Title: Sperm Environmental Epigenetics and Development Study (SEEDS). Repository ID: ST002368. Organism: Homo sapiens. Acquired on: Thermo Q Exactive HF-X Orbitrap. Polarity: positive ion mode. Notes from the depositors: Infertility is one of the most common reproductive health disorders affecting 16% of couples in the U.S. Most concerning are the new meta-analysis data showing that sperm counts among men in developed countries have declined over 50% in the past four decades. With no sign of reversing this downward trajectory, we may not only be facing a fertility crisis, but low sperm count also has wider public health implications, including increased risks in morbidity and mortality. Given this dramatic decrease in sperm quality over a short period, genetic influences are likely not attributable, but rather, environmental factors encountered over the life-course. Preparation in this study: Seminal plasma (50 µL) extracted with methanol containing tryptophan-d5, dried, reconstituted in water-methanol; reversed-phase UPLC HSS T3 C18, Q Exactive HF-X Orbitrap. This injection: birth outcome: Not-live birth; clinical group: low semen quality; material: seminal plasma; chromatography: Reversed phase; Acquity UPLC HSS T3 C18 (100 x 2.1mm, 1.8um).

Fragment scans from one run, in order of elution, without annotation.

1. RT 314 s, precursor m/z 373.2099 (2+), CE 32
[84.045, 371] [84.081, 331] [86.096, 50] [102.055, 417] [110.071, 97] [116.070, 35] [129.102, 105] [130.050, 154] [148.059, 156] [230.137, 60] [299.682, 58] [300.668, 81] [307.163, 64] [308.162, 39] [332.217, 76] [341.197, 37] [346.198, 36] [355.195, 207] [355.697, 128] [364.205, 1000] [364.706, 346] [406.246, 70] [424.258, 132] [434.236, 36] [452.250, 36] [580.348, 43] [598.350, 85] [616.359, 44]

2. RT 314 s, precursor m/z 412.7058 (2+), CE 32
[70.065, 461] [84.045, 81] [84.081, 321] [110.071, 255] [120.081, 399] [129.102, 290] [130.087, 111] [147.113, 158] [166.061, 72] [186.091, 101] [195.087, 82] [207.124, 142] [231.113, 318] [235.120, 234] [240.130, 36] [258.145, 39] [266.138, 53] [274.651, 39] [283.656, 338] [284.157, 75] [305.136, 34] [332.193, 206] [412.707, 1000] [465.226, 62] [469.254, 96] [493.221, 75] [550.242, 33] [566.309, 51]

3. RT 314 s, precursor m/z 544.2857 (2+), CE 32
[84.044, 89] [84.081, 268] [86.096, 97] [110.072, 197] [110.097, 143] [129.102, 570] [130.050, 119] [137.108, 42] [147.077, 149] [155.118, 515] [185.165, 58] [186.124, 181] [217.082, 54] [234.108, 131] [266.151, 145] [267.134, 179] [284.161, 211] [379.235, 84] [397.245, 140] [419.226, 93] [513.287, 207] [513.785, 110] [514.229, 57] [522.291, 1000] [522.790, 465] [548.266, 91] [647.334, 101] [760.415, 108]

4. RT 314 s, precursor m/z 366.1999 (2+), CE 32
[72.081, 739] [84.045, 181] [84.081, 458] [86.096, 655] [87.055, 208] [110.072, 586] [127.087, 215] [129.102, 1000] [131.082, 606] [132.103, 215] [141.102, 112] [152.071, 117] [156.077, 400] [169.098, 117] [186.124, 337] [214.119, 238] [240.134, 112] [242.113, 364] [260.197, 176] [335.169, 518] [335.670, 181] [348.682, 113] [354.834, 230] [357.690, 190] [366.204, 446] [392.683, 248] [442.218, 295] [490.287, 174]

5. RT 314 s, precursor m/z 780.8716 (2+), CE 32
[110.071, 264] [120.081, 206] [129.102, 65] [156.076, 26] [166.061, 34] [207.118, 44] [216.098, 36] [217.103, 38] [235.120, 76] [305.131, 26] [319.138, 92] [345.152, 63] [363.164, 50] [632.311, 30] [636.320, 31] [650.803, 40] [690.333, 57] [690.834, 27] [699.342, 24] [763.365, 29] [771.871, 68] [772.355, 71] [772.856, 33] [780.862, 1000] [817.385, 44] [1051.501, 107] [1052.483, 47] [1242.559, 30]

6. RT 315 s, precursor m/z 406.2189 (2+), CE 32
[70.029, 35] [84.081, 60] [86.096, 357] [87.055, 63] [88.039, 126] [110.071, 478] [129.103, 55] [130.086, 51] [141.103, 76] [147.113, 97] [156.077, 83] [156.102, 62] [158.093, 49] [183.113, 82] [186.088, 50] [201.124, 1000] [202.127, 90] [229.118, 135] [251.150, 49] [266.161, 95] [284.171, 156] [348.215, 55] [397.248, 50] [436.233, 42] [468.293, 64] [565.315, 50] [582.335, 183] [583.348, 55]

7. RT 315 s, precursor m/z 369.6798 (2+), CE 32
[70.065, 260] [75.055, 237] [84.044, 1000] [84.081, 739] [86.097, 328] [95.061, 156] [95.086, 164] [101.071, 305] [110.071, 753] [129.068, 213] [129.103, 574] [130.050, 396] [135.118, 203] [136.088, 307] [147.077, 210] [147.117, 223] [156.077, 294] [161.133, 427] [169.062, 218] [171.198, 163] [175.118, 142] [186.124, 174] [291.145, 229] [319.079, 351] [347.688, 536] [348.190, 264] [363.880, 160] [364.222, 188]

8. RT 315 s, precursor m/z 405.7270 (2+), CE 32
[84.081, 68] [86.096, 354] [87.055, 66] [88.039, 137] [110.071, 527] [129.103, 70] [130.086, 53] [141.102, 85] [147.113, 81] [156.077, 90] [156.103, 69] [158.093, 54] [183.113, 85] [184.097, 38] [186.088, 52] [201.123, 1000] [202.127, 58] [229.118, 126] [251.150, 56] [266.161, 102] [284.172, 165] [348.213, 55] [397.248, 49] [405.727, 372] [468.293, 76] [565.317, 47] [582.336, 189] [583.336, 44]

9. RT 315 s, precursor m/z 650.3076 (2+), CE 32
[110.071, 163] [129.102, 20] [130.065, 19] [141.103, 32] [156.102, 38] [175.119, 29] [201.123, 295] [229.118, 37] [253.092, 60] [421.718, 64] [422.217, 18] [462.244, 50] [536.254, 57] [577.269, 44] [586.261, 72] [586.757, 31] [590.339, 67] [592.794, 37] [641.301, 66] [641.800, 70] [642.288, 21] [650.308, 1000] [705.367, 49] [710.278, 21] [714.325, 24] [842.430, 57] [957.449, 22] [1071.503, 23]

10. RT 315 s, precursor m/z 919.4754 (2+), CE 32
[129.102, 66] [142.122, 18] [187.144, 52] [197.129, 61] [215.139, 57] [216.100, 23] [261.156, 33] [295.140, 23] [310.213, 27] [313.150, 19] [332.193, 32] [442.187, 19] [460.290, 21] [675.380, 27] [746.867, 21] [747.355, 30] [755.870, 178] [756.360, 112] [756.854, 31] [812.423, 53] [812.902, 17] [836.349, 17] [910.457, 38] [910.952, 58] [911.448, 27] [919.462, 1000] [1510.687, 54] [1511.680, 34]

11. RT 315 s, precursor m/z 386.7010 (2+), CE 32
[70.065, 102] [82.065, 38] [84.044, 82] [86.096, 86] [102.055, 54] [110.060, 83] [112.087, 67] [115.087, 30] [128.071, 98] [166.114, 65] [175.119, 51] [222.656, 93] [230.635, 91] [257.114, 31] [286.643, 51] [287.179, 131] [287.677, 30] [288.204, 28] [299.652, 32] [308.164, 402] [308.665, 91] [343.185, 57] [343.690, 23] [356.194, 41] [364.706, 1000] [365.207, 303] [386.702, 41] [427.277, 23]

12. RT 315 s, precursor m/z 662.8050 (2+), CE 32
[101.071, 187] [102.055, 134] [110.072, 867] [129.102, 1000] [130.050, 270] [136.076, 475] [147.077, 349] [153.103, 70] [167.092, 71] [173.129, 217] [187.108, 70] [195.085, 244] [217.084, 69] [221.094, 123] [234.108, 224] [239.152, 70] [240.135, 228] [261.122, 76] [306.121, 90] [324.131, 89] [355.162, 75] [576.302, 77] [658.754, 196] [658.939, 177] [659.145, 183] [659.352, 128] [699.851, 100] [1091.493, 82]

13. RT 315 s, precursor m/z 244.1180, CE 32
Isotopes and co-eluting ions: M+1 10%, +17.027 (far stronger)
[69.070, 78] [73.065, 25] [85.029, 40] [86.096, 104] [97.065, 19] [130.050, 59] [141.092, 18] [142.050, 394] [156.066, 30] [169.086, 365] [198.112, 817] [226.069, 19] [244.120, 1000]

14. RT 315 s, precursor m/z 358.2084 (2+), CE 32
[70.065, 130] [72.081, 673] [84.044, 76] [86.096, 122] [87.056, 125] [88.039, 215] [110.071, 208] [116.071, 80] [127.086, 172] [141.102, 196] [158.093, 136] [169.098, 195] [175.119, 328] [186.124, 1000] [201.126, 111] [214.119, 173] [229.120, 82] [251.141, 88] [257.162, 78] [257.583, 94] [274.187, 431] [285.613, 71] [306.181, 62] [314.124, 191] [341.182, 197] [403.231, 278] [502.299, 565] [503.306, 110]

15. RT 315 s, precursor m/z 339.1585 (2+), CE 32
[74.059, 73] [84.044, 849] [84.081, 78] [86.096, 1000] [101.071, 206] [110.072, 262] [129.066, 141] [132.102, 393] [157.060, 67] [175.072, 97] [197.129, 164] [203.066, 117] [226.082, 149] [240.098, 67] [243.133, 77] [244.092, 75] [254.078, 153] [272.089, 148] [289.112, 72] [290.127, 200] [290.628, 69] [298.637, 89] [299.131, 107] [307.642, 67] [329.701, 96] [382.130, 71] [383.118, 80] [400.147, 102]

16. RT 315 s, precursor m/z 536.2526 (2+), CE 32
[84.044, 88] [84.081, 115] [86.097, 108] [87.055, 39] [110.071, 615] [129.102, 118] [130.066, 39] [175.119, 50] [185.165, 43] [225.097, 36] [235.082, 48] [253.093, 111] [349.124, 36] [357.669, 68] [421.717, 249] [422.219, 86] [462.244, 84] [463.695, 36] [472.206, 80] [479.231, 35] [482.161, 36] [527.248, 100] [527.742, 170] [528.242, 59] [536.253, 1000] [577.274, 65] [590.342, 100] [705.367, 106]

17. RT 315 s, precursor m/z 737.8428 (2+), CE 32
[102.055, 23] [110.072, 44] [128.070, 29] [129.102, 96] [185.092, 186] [213.087, 77] [226.119, 26] [239.151, 21] [240.132, 29] [355.165, 28] [385.136, 41] [477.242, 41] [552.293, 98] [552.791, 24] [565.309, 23] [576.311, 82] [609.809, 50] [610.305, 21] [691.337, 75] [706.847, 25] [707.344, 26] [715.397, 166] [715.850, 1000] [716.336, 423] [819.429, 48] [947.494, 48] [1218.605, 23]

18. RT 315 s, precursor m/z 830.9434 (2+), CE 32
[129.102, 133] [136.076, 21] [156.077, 182] [221.103, 24] [227.140, 150] [249.099, 44] [255.134, 68] [266.169, 22] [267.108, 40] [284.137, 22] [369.178, 105] [370.181, 23] [440.215, 65] [731.391, 27] [740.395, 34] [799.466, 23] [799.938, 36] [800.435, 37] [800.935, 23] [803.171, 21] [808.939, 1000] [809.444, 734] [809.945, 218] [927.524, 25] [1461.812, 21]

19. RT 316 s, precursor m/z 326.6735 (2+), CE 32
[69.070, 239] [70.029, 149] [70.065, 188] [80.137, 118] [84.044, 193] [84.081, 475] [85.028, 169] [86.096, 870] [87.056, 185] [87.100, 122] [88.039, 791] [98.985, 363] [110.071, 1000] [127.040, 163] [129.103, 260] [130.066, 337] [132.082, 147] [141.103, 274] [159.093, 154] [201.123, 745] [202.126, 158] [253.095, 124] [276.168, 163] [299.646, 150] [299.897, 162] [346.814, 156] [404.251, 119] [422.220, 127]

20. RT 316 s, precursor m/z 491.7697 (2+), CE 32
[70.065, 172] [72.081, 28] [84.045, 65] [84.081, 235] [86.096, 151] [110.072, 39] [116.071, 1000] [117.075, 27] [129.102, 442] [152.144, 42] [186.089, 43] [195.113, 38] [222.124, 44] [229.154, 75] [240.134, 107] [354.176, 28] [411.731, 58] [420.242, 182] [420.739, 54] [425.725, 77] [434.238, 109] [434.739, 41] [491.770, 445] [569.308, 28] [628.338, 41] [754.383, 71] [867.470, 206] [868.472, 70]

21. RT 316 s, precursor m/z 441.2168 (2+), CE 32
[70.065, 409] [72.081, 168] [84.044, 232] [84.081, 674] [86.097, 456] [87.055, 93] [101.071, 108] [110.071, 950] [111.073, 159] [112.112, 80] [120.081, 167] [129.103, 565] [136.076, 96] [153.102, 80] [156.077, 988] [157.080, 449] [169.132, 81] [201.124, 188] [206.092, 97] [213.162, 89] [214.166, 102] [240.134, 137] [279.142, 106] [353.196, 180] [397.224, 203] [423.195, 276] [441.218, 1000] [486.242, 91]

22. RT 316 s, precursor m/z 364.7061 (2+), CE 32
[70.065, 95] [82.065, 40] [84.044, 81] [86.096, 86] [102.055, 50] [110.060, 78] [112.087, 64] [115.086, 32] [128.071, 97] [166.114, 64] [175.119, 50] [222.656, 94] [230.635, 105] [257.113, 32] [286.642, 57] [287.178, 135] [287.677, 30] [288.203, 25] [299.159, 22] [299.651, 36] [308.164, 408] [308.666, 96] [313.176, 42] [343.185, 52] [343.690, 23] [356.192, 52] [364.706, 1000] [427.278, 25]

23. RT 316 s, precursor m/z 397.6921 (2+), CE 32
[60.045, 22] [70.065, 83] [84.045, 23] [84.081, 56] [86.097, 52] [110.072, 91] [112.087, 29] [115.086, 31] [129.103, 48] [156.076, 69] [175.119, 37] [201.123, 69] [257.113, 35] [288.205, 21] [298.168, 44] [310.149, 164] [310.647, 38] [319.158, 68] [356.210, 25] [366.691, 100] [367.188, 60] [375.697, 1000] [376.197, 269] [555.292, 46] [597.309, 59] [598.297, 23] [711.370, 26] [728.410, 60]

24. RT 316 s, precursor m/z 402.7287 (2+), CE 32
[84.044, 219] [84.081, 510] [102.055, 288] [110.072, 193] [129.102, 291] [130.050, 146] [148.061, 219] [178.061, 45] [266.160, 70] [276.157, 43] [320.197, 141] [320.697, 58] [329.201, 165] [329.702, 63] [346.242, 63] [352.250, 98] [364.249, 40] [374.232, 131] [384.715, 91] [385.214, 67] [392.243, 287] [393.244, 46] [393.723, 414] [394.224, 204] [402.729, 1000] [483.299, 77] [501.306, 113] [657.402, 45]

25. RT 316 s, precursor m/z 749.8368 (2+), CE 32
[106.050, 98] [110.072, 95] [119.049, 94] [129.102, 202] [136.076, 1000] [148.076, 102] [175.071, 88] [187.070, 81] [193.081, 194] [216.098, 254] [221.092, 352] [226.119, 81] [240.136, 105] [303.129, 126] [350.134, 164] [355.163, 139] [408.174, 88] [465.156, 97] [639.804, 84] [653.799, 138] [697.318, 172] [731.834, 79] [732.316, 80] [740.847, 171] [741.332, 212] [1091.505, 183] [1149.536, 114] [1178.517, 87]

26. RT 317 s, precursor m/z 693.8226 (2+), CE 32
[110.072, 1000] [120.081, 186] [129.102, 952] [186.089, 210] [201.124, 262] [235.120, 206] [240.135, 190] [319.139, 284] [581.278, 241] [581.606, 402] [669.575, 475] [669.829, 383] [670.080, 185] [672.574, 276] [672.831, 279] [675.575, 204] [680.079, 566] [680.332, 545] [680.580, 298] [684.624, 263] [684.790, 258] [689.085, 519] [689.338, 492] [689.589, 252] [693.828, 930] [871.416, 410] [871.909, 615] [872.398, 299]

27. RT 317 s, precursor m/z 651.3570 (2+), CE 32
[110.072, 509] [120.081, 94] [129.102, 1000] [131.081, 114] [186.087, 118] [195.117, 90] [201.125, 147] [222.126, 93] [235.119, 133] [240.135, 229] [242.114, 122] [319.139, 171] [420.241, 361] [425.726, 99] [434.238, 154] [526.261, 113] [575.274, 93] [581.273, 891] [636.327, 100] [648.323, 312] [754.383, 141] [779.362, 231] [790.388, 183] [817.386, 100] [822.883, 420] [867.466, 264] [871.406, 945] [1051.517, 162]

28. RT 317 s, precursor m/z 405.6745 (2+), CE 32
[84.081, 74] [86.096, 379] [88.039, 163] [110.071, 390] [129.103, 94] [141.102, 88] [171.946, 65] [183.112, 70] [201.124, 1000] [202.123, 76] [216.996, 63] [223.087, 59] [229.120, 157] [266.165, 82] [284.171, 173] [582.337, 280]

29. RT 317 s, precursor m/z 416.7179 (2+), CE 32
[70.065, 124] [84.045, 125] [84.081, 362] [86.096, 491] [88.039, 150] [110.071, 1000] [111.074, 65] [112.112, 122] [114.056, 57] [129.103, 435] [156.077, 295] [159.076, 95] [201.123, 128] [209.127, 94] [227.140, 271] [251.148, 68] [267.104, 91] [271.129, 65] [337.672, 81] [394.207, 225] [405.220, 81] [416.716, 61] [449.576, 81] [455.253, 157] [455.589, 141] [455.909, 70] [464.274, 55] [532.796, 63]

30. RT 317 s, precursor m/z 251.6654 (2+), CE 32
[69.070, 84] [84.081, 131] [86.096, 1000] [87.101, 34] [101.946, 32] [129.102, 565] [130.086, 35] [138.053, 59] [147.112, 40] [154.083, 35] [188.966, 42] [206.982, 42] [216.184, 29] [222.124, 81] [236.990, 35] [240.134, 305] [250.028, 31] [251.664, 45] [258.145, 53] [260.198, 52] [302.781, 52] [329.650, 28] [371.231, 132] [372.226, 35] [389.243, 149]

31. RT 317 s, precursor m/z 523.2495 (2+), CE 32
[84.045, 453] [84.081, 581] [86.096, 323] [101.071, 244] [110.071, 1000] [120.081, 666] [129.070, 114] [129.102, 941] [136.076, 135] [145.062, 97] [156.077, 115] [157.098, 127] [166.062, 116] [186.088, 163] [207.123, 114] [216.098, 117] [235.119, 217] [240.136, 198] [319.141, 212] [387.194, 104] [420.238, 220] [434.230, 108] [477.730, 178] [526.259, 285] [526.758, 144] [581.276, 115] [599.792, 131] [600.291, 97]

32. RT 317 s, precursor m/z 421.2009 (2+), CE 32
[70.065, 220] [72.081, 505] [84.044, 578] [84.081, 523] [86.096, 329] [88.039, 145] [102.055, 119] [110.072, 1000] [129.066, 116] [129.102, 988] [130.106, 152] [136.075, 258] [152.144, 156] [156.077, 193] [165.055, 151] [182.082, 507] [186.124, 106] [240.138, 90] [241.083, 89] [274.117, 116] [335.171, 238] [335.671, 300] [392.521, 214] [399.235, 260] [412.222, 124] [442.717, 92] [444.525, 80] [490.261, 99]

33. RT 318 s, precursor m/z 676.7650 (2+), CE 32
[101.071, 239] [110.072, 1000] [129.066, 113] [129.102, 776] [130.051, 170] [136.075, 247] [147.075, 210] [157.099, 170] [167.092, 138] [185.093, 112] [195.083, 200] [216.098, 96] [223.111, 110] [240.135, 162] [420.238, 130] [659.309, 125] [664.286, 120] [665.045, 105] [665.297, 259] [665.553, 161] [665.791, 98] [670.622, 166] [670.967, 129] [671.303, 94] [673.039, 128] [896.364, 94] [965.415, 98] [965.900, 93]

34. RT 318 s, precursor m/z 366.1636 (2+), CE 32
[70.065, 326] [72.081, 846] [82.065, 126] [84.044, 778] [98.096, 139] [102.055, 555] [110.074, 171] [112.087, 228] [130.049, 270] [148.061, 235] [154.050, 930] [156.077, 162] [157.108, 125] [181.132, 158] [186.123, 139] [207.112, 195] [235.108, 354] [239.150, 165] [241.129, 152] [271.130, 166] [335.169, 201] [392.684, 152] [415.192, 193] [416.179, 125] [433.204, 1000] [434.209, 128] [524.245, 132] [542.257, 365]

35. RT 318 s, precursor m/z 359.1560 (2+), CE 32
[70.065, 344] [72.081, 578] [74.060, 134] [84.044, 431] [88.039, 440] [102.055, 415] [112.087, 237] [130.050, 308] [140.034, 189] [148.060, 261] [152.071, 345] [157.109, 153] [170.082, 138] [213.124, 267] [239.103, 284] [239.152, 142] [241.129, 150] [257.113, 437] [259.092, 178] [304.165, 144] [306.634, 144] [336.163, 142] [350.210, 220] [397.191, 136] [415.194, 208] [416.181, 124] [433.204, 1000] [434.209, 139]

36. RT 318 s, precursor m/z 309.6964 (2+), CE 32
[84.081, 1000] [85.084, 36] [110.072, 97] [129.102, 72] [130.087, 80] [136.076, 50] [147.076, 44] [147.114, 73] [231.125, 36] [244.648, 45] [246.174, 58] [282.681, 90] [283.182, 41] [291.686, 280] [292.191, 91] [300.691, 922] [301.193, 336] [309.697, 130] [334.240, 56] [390.258, 32] [408.264, 138] [409.276, 31] [426.274, 123] [428.293, 101] [429.290, 34] [453.286, 49] [454.271, 58] [472.282, 95]

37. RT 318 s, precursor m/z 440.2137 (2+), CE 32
[70.065, 55] [84.045, 48] [84.081, 71] [86.096, 96] [87.056, 23] [101.071, 27] [110.071, 385] [112.112, 44] [120.081, 36] [129.102, 87] [136.076, 42] [156.077, 1000] [169.133, 101] [188.081, 21] [201.123, 31] [206.093, 28] [213.159, 122] [291.146, 26] [352.198, 158] [396.224, 183] [418.715, 41] [440.215, 72]

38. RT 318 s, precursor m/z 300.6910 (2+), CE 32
[84.081, 951] [85.084, 42] [110.072, 127] [129.102, 56] [130.086, 72] [147.113, 82] [158.118, 101] [190.129, 32] [231.123, 44] [237.168, 41] [246.172, 62] [282.052, 81] [282.682, 112] [283.048, 56] [283.179, 42] [284.034, 32] [291.687, 259] [292.190, 84] [300.691, 1000] [334.238, 79] [390.251, 33] [408.266, 144] [409.271, 42] [426.275, 147] [428.290, 122] [453.287, 44] [454.269, 49] [472.280, 122]

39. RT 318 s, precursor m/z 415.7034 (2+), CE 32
[70.065, 158] [84.044, 88] [84.081, 66] [85.029, 45] [86.096, 169] [102.055, 82] [110.071, 168] [112.087, 86] [122.060, 68] [129.102, 84] [136.077, 54] [156.077, 58] [157.109, 54] [166.114, 54] [168.064, 80] [175.120, 45] [201.124, 160] [222.656, 93] [227.139, 44] [229.120, 61] [230.635, 78] [287.179, 122] [328.158, 45] [337.166, 348] [337.665, 83] [393.709, 1000] [394.209, 296] [455.257, 67]

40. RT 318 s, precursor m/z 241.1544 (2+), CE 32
[70.065, 160] [84.044, 483] [112.087, 110] [114.103, 115] [130.050, 88] [131.086, 143] [131.108, 181] [145.103, 161] [152.116, 254] [153.102, 796] [153.604, 101] [154.111, 372] [160.110, 328] [167.103, 214] [174.108, 762] [174.610, 115] [175.119, 220] [176.103, 150] [183.113, 140] [183.913, 115] [210.154, 558] [210.657, 142] [223.142, 212] [227.022, 202] [229.001, 209] [232.149, 1000] [232.651, 228] [243.019, 103]

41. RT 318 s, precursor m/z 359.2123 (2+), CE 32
[70.065, 318] [72.081, 547] [84.044, 410] [88.039, 445] [102.055, 403] [112.087, 236] [130.050, 281] [140.034, 201] [142.086, 124] [148.060, 242] [152.071, 355] [157.108, 159] [158.045, 132] [170.081, 114] [195.114, 113] [213.123, 255] [239.103, 292] [239.153, 148] [241.130, 136] [257.113, 459] [259.091, 188] [306.635, 174] [336.163, 123] [397.190, 138] [415.194, 198] [416.183, 128] [433.203, 1000] [434.203, 168]

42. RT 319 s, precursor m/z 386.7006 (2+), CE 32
[56.168, 53] [61.917, 48] [70.066, 106] [84.045, 70] [86.097, 63] [141.731, 59] [222.660, 88] [286.642, 93] [308.163, 304] [308.664, 82] [327.998, 53] [343.180, 66] [364.707, 1000] [365.208, 208]

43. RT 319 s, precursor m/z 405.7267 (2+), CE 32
[70.029, 72] [72.081, 210] [84.045, 157] [84.081, 140] [86.096, 279] [88.039, 107] [110.071, 638] [129.102, 131] [136.076, 274] [137.079, 161] [141.103, 84] [156.077, 85] [156.103, 111] [182.081, 117] [183.084, 74] [201.123, 1000] [211.085, 112] [229.093, 202] [244.118, 119] [248.107, 113] [262.129, 127] [284.174, 120] [294.115, 218] [359.137, 85] [405.725, 272] [492.740, 76] [493.238, 82] [582.337, 116]

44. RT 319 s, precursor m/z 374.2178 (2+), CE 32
[84.044, 382] [84.081, 310] [85.028, 34] [102.055, 422] [110.071, 82] [130.050, 170] [148.061, 137] [231.126, 42] [300.688, 50] [309.168, 38] [316.227, 35] [334.239, 102] [342.209, 62] [356.207, 172] [356.702, 59] [365.213, 1000] [365.714, 357] [374.218, 395] [408.265, 91] [426.273, 177] [427.277, 48] [444.278, 40] [453.284, 34] [536.354, 39] [582.358, 59] [583.358, 33] [600.376, 103] [618.398, 30]

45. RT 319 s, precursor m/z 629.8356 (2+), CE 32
[101.071, 106] [110.072, 228] [110.097, 161] [129.102, 655] [130.050, 204] [136.075, 79] [147.076, 257] [157.097, 63] [173.129, 109] [183.113, 95] [186.123, 118] [187.147, 82] [201.124, 129] [216.097, 75] [228.133, 68] [234.109, 143] [496.235, 75] [598.834, 98] [599.331, 275] [599.822, 89] [607.842, 1000] [608.340, 548] [609.316, 72] [707.635, 72] [717.682, 117] [717.975, 106] [729.651, 166] [729.983, 126]

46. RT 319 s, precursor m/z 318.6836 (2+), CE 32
[84.044, 182] [85.028, 70] [86.096, 197] [110.071, 334] [130.050, 383] [156.076, 183] [204.637, 56] [218.158, 58] [218.867, 77] [220.882, 69] [232.156, 106] [246.155, 181] [246.655, 51] [255.159, 124] [269.159, 119] [269.657, 74] [286.674, 67] [292.159, 50] [295.167, 85] [295.680, 356] [296.184, 122] [301.129, 53] [309.176, 51] [309.677, 106] [318.683, 1000] [322.948, 58] [352.248, 78] [454.271, 75]

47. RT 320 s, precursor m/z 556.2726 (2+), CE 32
[84.044, 183] [84.081, 159] [86.096, 102] [101.071, 64] [110.071, 713] [112.112, 150] [127.087, 84] [129.104, 86] [129.139, 213] [130.050, 77] [136.075, 96] [142.086, 75] [147.076, 56] [156.077, 329] [169.096, 62] [186.124, 125] [187.108, 604] [201.123, 248] [203.223, 300] [215.102, 243] [229.117, 93] [449.226, 172] [449.723, 64] [556.273, 1000] [669.331, 102] [798.372, 143] [897.443, 151] [956.481, 64]

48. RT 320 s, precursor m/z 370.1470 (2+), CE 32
[68.837, 123] [70.066, 220] [72.081, 598] [81.070, 121] [84.044, 228] [84.082, 166] [106.371, 123] [110.072, 521] [129.664, 110] [141.103, 122] [146.043, 110] [147.117, 171] [156.077, 237] [161.133, 187] [186.123, 155] [213.124, 502] [239.151, 234] [335.173, 163] [347.117, 125] [348.151, 1000] [348.652, 259] [359.510, 270] [370.152, 490] [416.183, 141] [449.223, 237] [532.270, 405] [673.318, 737] [674.314, 169]

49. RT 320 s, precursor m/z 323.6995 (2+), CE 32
[70.065, 60] [110.071, 729] [111.075, 31] [112.087, 42] [114.103, 96] [125.095, 27] [140.082, 66] [156.077, 158] [222.149, 26] [253.163, 29] [258.650, 88] [259.153, 26] [274.175, 27] [277.143, 42] [283.180, 29] [291.692, 70] [292.189, 41] [305.688, 46] [306.186, 63] [314.695, 1000] [315.196, 348] [323.700, 224] [334.238, 170] [335.242, 27] [388.281, 34] [431.291, 79] [447.333, 74] [473.315, 27]

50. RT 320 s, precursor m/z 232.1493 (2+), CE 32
[57.168, 29] [59.160, 28] [60.081, 91] [70.066, 49] [85.028, 1000] [107.157, 29] [114.103, 31] [116.072, 42] [143.071, 120] [144.103, 27] [152.116, 27] [153.103, 93] [173.080, 301] [174.107, 72] [183.912, 262] [199.946, 87] [201.925, 70] [203.937, 33] [213.963, 73] [217.956, 120] [286.257, 30]

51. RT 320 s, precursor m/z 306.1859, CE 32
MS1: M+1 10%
[66.026, 372] [70.065, 434] [81.070, 636] [84.080, 510] [85.049, 374] [86.096, 448] [110.071, 777] [140.002, 1000] [158.013, 679] [159.112, 579] [200.024, 727] [287.874, 425]
